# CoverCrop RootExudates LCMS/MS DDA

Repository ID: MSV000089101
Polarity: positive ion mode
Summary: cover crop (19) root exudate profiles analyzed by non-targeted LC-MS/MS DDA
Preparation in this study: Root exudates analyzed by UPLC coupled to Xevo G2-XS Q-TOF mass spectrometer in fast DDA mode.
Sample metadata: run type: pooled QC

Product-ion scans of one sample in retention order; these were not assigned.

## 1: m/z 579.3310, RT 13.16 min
M/Z          Height
451.243      100

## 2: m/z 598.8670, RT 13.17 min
M/Z          Height
71.088       84
121.064      86
165.090      100
165.099      60
211.114      56
277.214      79
363.190      58
400.145      56
451.234      73
495.263      59

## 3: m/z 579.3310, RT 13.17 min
M/Z          Height
579.350      100

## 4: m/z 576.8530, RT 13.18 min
M/Z          Height
91.064       38
93.068       30
121.068      29
147.078      30
203.113      32
226.120      34
247.210      100
282.688      39
289.205      30
539.250      53

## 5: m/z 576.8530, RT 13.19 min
M/Z          Height
121.064      93
147.081      87
165.091      56
218.132      46
233.188      43
234.194      35
247.206      100
279.171      50
291.236      49
363.180      32

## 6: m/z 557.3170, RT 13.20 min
M/Z          Height
265.154      41
279.100      44
372.230      58
448.336      46
515.393      100

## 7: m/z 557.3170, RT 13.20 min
M/Z          Height
140.079      62
242.967      85
299.261      70
443.491      70
464.549      68
487.324      66
494.284      66
516.228      83
524.256      100

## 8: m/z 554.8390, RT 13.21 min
M/Z          Height
83.091       75
111.001      60
111.012      66
133.084      84
133.090      64
165.097      63
177.129      72
247.208      100
259.077      54
407.201      60

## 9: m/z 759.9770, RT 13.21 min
M/Z          Height
177.110      30
218.122      38
247.204      33
289.197      25
311.205      56
333.213      31
451.242      32
599.418      26
617.424      100
759.971      86

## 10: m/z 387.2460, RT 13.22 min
M/Z          Height
67.056       19
69.033       26
81.033       25
81.069       46
81.074       25
83.087       21
85.027       19
95.085       100
109.102      99
151.154      22

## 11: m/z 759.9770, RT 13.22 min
M/Z          Height
218.124      10
247.207      14
289.194      32
291.227      9
291.241      15
311.196      12
311.706      11
451.232      15
617.427      57
759.982      100

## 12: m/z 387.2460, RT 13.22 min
M/Z          Height
81.034       26
81.069       46
81.076       40
83.085       28
85.103       25
95.086       100
109.027      80
109.097      35
109.104      68
127.039      56

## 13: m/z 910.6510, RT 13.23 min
M/Z          Height
145.043      2
285.245      3
299.254      4
317.266      3
387.274      23
387.295      3
388.281      2
523.472      5
865.780      4
910.647      100

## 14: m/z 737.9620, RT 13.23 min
M/Z          Height
157.108      12
247.203      18
289.191      21
291.238      23
311.200      34
333.216      16
407.196      12
407.217      19
451.234      14
737.969      100

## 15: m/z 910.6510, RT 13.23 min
M/Z          Height
299.263      7
313.273      2
369.260      3
369.277      3
370.269      4
387.272      9
387.291      6
388.277      6
523.472      6
910.646      100

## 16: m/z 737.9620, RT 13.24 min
M/Z          Height
71.092       12
165.092      15
289.187      16
289.700      14
291.224      17
291.261      12
333.214      17
355.234      13
495.257      17
737.972      100

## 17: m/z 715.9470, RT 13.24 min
M/Z          Height
133.085      19
289.198      17
291.234      61
417.366      17
447.263      20
495.257      23
573.402      100
574.410      19
700.546      21
715.942      74

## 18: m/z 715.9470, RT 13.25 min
M/Z          Height
133.090      26
247.208      23
289.195      24
291.235      43
447.262      27
573.404      100
574.403      22
699.540      45
715.940      28
715.957      79

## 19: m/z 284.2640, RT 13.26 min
M/Z          Height
69.077       100
88.074       44
88.079       97
97.105       60
102.088      58
109.099      37
116.107      82
158.161      52
172.171      37
186.192      38

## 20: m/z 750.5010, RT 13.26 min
M/Z          Height
175.130      100
220.056      35
224.123      38
224.214      35
334.313      43
371.358      36
411.364      47
703.448      34
736.303      39
743.287      66

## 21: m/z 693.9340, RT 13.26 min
M/Z          Height
85.107       28
203.119      34
218.119      27
219.099      27
247.206      100
289.188      47
289.688      44
291.234      40
305.256      27
336.179      31

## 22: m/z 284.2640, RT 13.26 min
M/Z          Height
71.089       33
88.074       100
88.079       94
97.105       34
102.088      76
102.093      67
111.087      44
116.110      99
135.120      34
158.157      34

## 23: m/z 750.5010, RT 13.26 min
M/Z          Height
247.213      2
488.901      1
552.700      1
555.236      1
583.398      1
608.641      1
639.781      1
653.508      1
715.312      1
750.509      100

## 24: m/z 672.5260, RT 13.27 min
M/Z          Height
89.059       15
133.084      26
165.094      16
291.233      23
335.267      16
403.237      80
417.374      12
529.377      100
530.373      28
530.394      13

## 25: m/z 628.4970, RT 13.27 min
M/Z          Height
89.062       17
133.087      58
177.115      26
209.122      22
291.234      35
359.209      83
359.232      17
360.200      13
485.348      100
628.498      38

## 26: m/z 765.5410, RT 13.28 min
M/Z          Height
175.139      1
243.084      1
280.223      1
417.313      1
482.067      1
499.281      1
505.344      1
613.378      1
662.359      1
765.549      100

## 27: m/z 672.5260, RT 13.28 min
M/Z          Height
85.109       19
133.087      71
209.120      18
291.231      31
335.262      30
403.229      55
403.242      24
529.377      100
529.402      28
530.377      54

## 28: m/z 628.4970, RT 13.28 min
M/Z          Height
89.058       26
133.089      59
209.117      14
291.231      26
359.207      100
359.225      22
360.213      17
417.378      12
485.350      86
486.344      22

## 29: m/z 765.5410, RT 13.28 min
M/Z          Height
322.725      1
385.231      2
445.985      1
598.360      1
679.477      1
682.060      1
737.478      1
743.479      1
747.468      1
765.550      100

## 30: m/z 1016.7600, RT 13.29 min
M/Z          Height
227.200      13
227.211      5
579.405      1
692.353      1
730.249      1
989.035      1
999.714      2
1016.746     100
